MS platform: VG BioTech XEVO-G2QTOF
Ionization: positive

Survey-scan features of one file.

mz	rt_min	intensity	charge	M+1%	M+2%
84.045	1.00	1.2e2	-	-	-
163.039	2.72	2.3e2	-	-	-
163.039	3.27	3.1e2	-	-	-
777.254	4.66	8.3e2	-	-	-
759.231	4.66	1.7e2	-	-	-
778.251	4.68	2.0e2	-	-	-
509.180	5.04	2.6e2	-	-	-
510.169	5.05	6.1e1	-	-	-
510.190	5.07	8.5e1	-	-	-
493.183	5.28	2.4e2	-	-	-
510.195	5.42	1.6e2	-	-	-
491.169	5.43	1.0e2	-	-	-
527.193	5.47	1.5e3	-	-	-
511.200	5.85	9.2e1	-	-	-
493.194	5.86	3.8e1	-	-	-
483.208	5.95	1.9e2	-	-	-
147.932	11.53	2.3e2	-	-	-
102.128	12.12	1.1e2	-	-	-
97.970	13.09	1.1e2	-	-	-
97.971	13.42	8.6e1	-	-	-
